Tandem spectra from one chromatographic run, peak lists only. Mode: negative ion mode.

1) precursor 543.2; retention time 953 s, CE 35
(335.2 62)
(474.2 23)
(475.0 20)
(496.2 158)
(496.8 1000)
(497.7 44)

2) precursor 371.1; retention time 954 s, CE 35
(163.1 443)
(164.0 39)
(209.0 104)
(286.9 109)
(324.9 1000)
(325.9 149)
(326.9 22)

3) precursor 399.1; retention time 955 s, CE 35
(218.8 45)
(280.1 37)
(323.1 25)
(339.1 87)
(357.0 1000)
(358.1 128)

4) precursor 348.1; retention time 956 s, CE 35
(207.0 979)
(208.0 42)
(278.9 60)
(290.9 317)
(303.0 32)
(304.1 1000)
(305.1 87)

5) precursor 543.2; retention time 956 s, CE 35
(335.1 49)
(474.7 29)
(475.7 21)
(496.1 148)
(496.8 1000)
(497.9 57)

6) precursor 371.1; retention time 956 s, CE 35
(162.9 475)
(164.1 23)
(209.0 53)
(286.8 107)
(325.0 1000)
(326.0 110)
(326.8 22)

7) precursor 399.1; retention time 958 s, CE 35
(219.0 73)
(280.1 30)
(323.1 32)
(331.0 27)
(339.1 74)
(357.0 1000)
(358.0 127)

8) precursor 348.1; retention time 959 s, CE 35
(207.0 944)
(208.1 48)
(278.9 47)
(281.0 23)
(290.8 340)
(302.9 29)
(304.0 1000)
(305.1 76)

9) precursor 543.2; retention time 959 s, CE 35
(178.8 22)
(300.2 22)
(322.1 22)
(335.1 30)
(415.7 21)
(444.1 20)
(458.0 33)
(460.2 26)
(474.3 77)
(475.3 47)
(479.9 24)
(496.0 139)
(496.8 1000)
(497.7 58)
(498.8 47)
(499.9 23)
(504.8 23)
(525.0 31)

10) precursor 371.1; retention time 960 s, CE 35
(163.0 531)
(164.1 34)
(209.1 21)
(286.9 158)
(325.0 1000)
(326.0 195)
(327.0 28)

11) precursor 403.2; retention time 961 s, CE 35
(130.9 177)
(145.0 77)
(158.9 75)
(160.9 308)
(163.1 247)
(179.0 343)
(220.9 302)
(222.0 123)
(222.8 179)
(241.0 502)
(242.0 296)
(333.8 170)
(334.9 207)
(336.1 87)
(343.2 87)
(344.9 175)
(346.0 94)
(346.9 81)
(355.9 98)
(357.0 555)
(357.9 68)
(358.9 99)
(359.9 163)
(365.1 103)
(369.9 236)
(371.1 129)
(385.1 1000)
(386.2 219)

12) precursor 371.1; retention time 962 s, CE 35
(163.0 487)
(164.0 27)
(286.9 106)
(324.9 1000)
(325.9 203)
(326.8 28)
(327.9 21)

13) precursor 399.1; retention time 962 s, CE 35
(218.9 227)
(280.0 24)
(323.1 38)
(330.2 59)
(330.9 110)
(339.1 77)
(341.1 27)
(354.0 23)
(354.9 27)
(357.1 1000)
(358.2 117)

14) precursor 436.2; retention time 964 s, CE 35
(132.1 107)
(159.1 55)
(191.0 249)
(210.2 138)
(228.2 537)
(229.2 66)
(231.1 34)
(256.2 950)
(257.2 217)
(272.6 38)
(274.1 993)
(275.2 100)
(303.2 202)
(316.2 63)
(350.8 103)
(352.8 33)
(366.8 347)
(368.3 65)
(368.9 179)
(378.8 42)
(388.9 194)
(390.1 412)
(391.1 238)
(392.0 86)
(416.3 40)
(417.0 59)
(418.1 1000)
(419.0 294)

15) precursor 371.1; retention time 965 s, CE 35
(163.0 514)
(163.9 31)
(235.9 32)
(286.9 150)
(324.3 141)
(325.0 1000)
(325.9 178)

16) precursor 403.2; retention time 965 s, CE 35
(161.1 563)
(163.1 323)
(179.1 656)
(221.1 141)
(221.8 246)
(222.9 414)
(241.2 458)
(242.0 872)
(276.9 260)
(305.3 138)
(313.8 109)
(334.0 122)
(335.0 213)
(342.2 99)
(344.0 164)
(345.7 184)
(355.9 176)
(356.8 578)
(358.0 167)
(358.9 173)
(359.8 81)
(364.9 160)
(366.1 107)
(370.1 334)
(383.7 193)
(385.1 1000)
(386.0 183)
(390.3 82)

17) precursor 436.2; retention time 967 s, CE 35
(132.0 47)
(191.0 211)
(210.2 123)
(212.9 46)
(228.1 452)
(229.2 69)
(256.2 847)
(257.2 123)
(274.1 854)
(275.1 171)
(303.1 144)
(316.1 40)
(322.6 49)
(348.8 49)
(350.9 65)
(353.0 39)
(355.2 41)
(366.8 239)
(368.0 84)
(368.8 228)
(378.6 42)
(388.9 172)
(390.1 361)
(391.1 148)
(399.7 50)
(416.5 41)
(418.2 1000)
(419.3 202)

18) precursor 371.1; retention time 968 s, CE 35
(163.0 434)
(164.1 50)
(235.9 21)
(286.9 140)
(324.9 1000)
(326.0 137)
(327.0 31)

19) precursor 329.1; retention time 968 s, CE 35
(167.0 1000)
(168.0 76)
(285.0 28)

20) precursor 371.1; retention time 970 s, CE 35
(163.0 546)
(164.1 30)
(235.9 21)
(286.9 173)
(324.4 137)
(325.0 1000)
(326.0 179)
(326.9 39)

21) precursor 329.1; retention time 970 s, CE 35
(166.9 1000)
(168.1 94)
(270.9 29)
(285.0 35)

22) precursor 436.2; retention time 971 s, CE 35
(131.9 54)
(159.0 75)
(191.0 429)
(210.1 150)
(213.0 57)
(228.2 643)
(229.1 65)
(256.2 575)
(257.2 49)
(274.1 603)
(275.0 114)
(303.1 292)
(322.9 49)
(349.0 48)
(350.7 150)
(352.8 91)
(366.8 373)
(367.8 160)
(368.7 322)
(388.8 246)
(390.0 378)
(390.9 266)
(391.8 71)
(392.8 55)
(400.0 52)
(416.7 134)
(418.2 1000)
(419.2 161)

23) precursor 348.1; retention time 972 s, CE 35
(207.0 929)
(208.1 49)
(278.9 69)
(280.9 35)
(290.9 347)
(303.9 1000)
(305.1 73)

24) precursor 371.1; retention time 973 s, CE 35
(163.0 430)
(164.1 42)
(286.8 129)
(324.9 1000)
(326.0 128)

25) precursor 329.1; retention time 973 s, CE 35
(164.9 29)
(166.9 1000)
(167.9 81)
(208.9 22)
(271.0 51)
(284.9 67)
(310.8 36)

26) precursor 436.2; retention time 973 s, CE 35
(132.1 54)
(159.2 60)
(191.0 262)
(192.1 75)
(210.3 64)
(212.8 118)
(228.2 499)
(229.1 97)
(256.2 264)
(274.2 459)
(275.2 91)
(286.6 68)
(303.2 334)
(350.7 198)
(353.0 95)
(366.7 337)
(367.7 208)
(368.9 283)
(375.0 59)
(376.3 71)
(388.9 199)
(390.1 340)
(390.8 170)
(391.5 134)
(392.5 99)
(416.7 141)
(418.1 1000)
(419.1 122)

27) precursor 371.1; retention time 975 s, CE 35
(162.9 487)
(164.0 32)
(286.9 161)
(288.0 26)
(304.0 21)
(324.9 1000)
(326.0 180)
(353.1 26)

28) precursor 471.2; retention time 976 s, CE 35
(306.0 22)
(323.0 74)
(403.1 46)
(424.9 1000)
(425.9 118)

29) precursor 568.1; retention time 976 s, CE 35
(207.0 253)
(218.9 79)
(304.0 268)
(323.0 34)
(329.2 33)
(345.0 44)
(347.8 1000)
(349.0 92)
(387.1 62)
(404.3 32)
(406.9 23)
(430.6 38)
(452.2 25)
(480.7 23)
(484.7 36)
(498.5 67)
(499.2 51)
(499.9 49)
(500.8 55)
(508.9 65)
(509.8 29)
(511.1 44)
(521.0 157)
(521.8 237)
(522.8 143)
(524.4 30)
(527.8 22)
(548.5 34)

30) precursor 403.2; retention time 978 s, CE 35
(119.0 95)
(134.8 91)
(161.0 660)
(163.0 310)
(179.0 601)
(197.1 169)
(218.9 67)
(221.0 383)
(222.7 247)
(241.1 247)
(242.2 1000)
(279.9 75)
(326.1 67)
(329.2 71)
(334.0 225)
(335.0 269)
(343.0 96)
(344.8 230)
(355.9 110)
(357.0 229)
(357.9 125)
(358.8 135)
(359.8 165)
(361.1 182)
(367.8 67)
(370.0 117)
(385.1 647)
(386.0 174)

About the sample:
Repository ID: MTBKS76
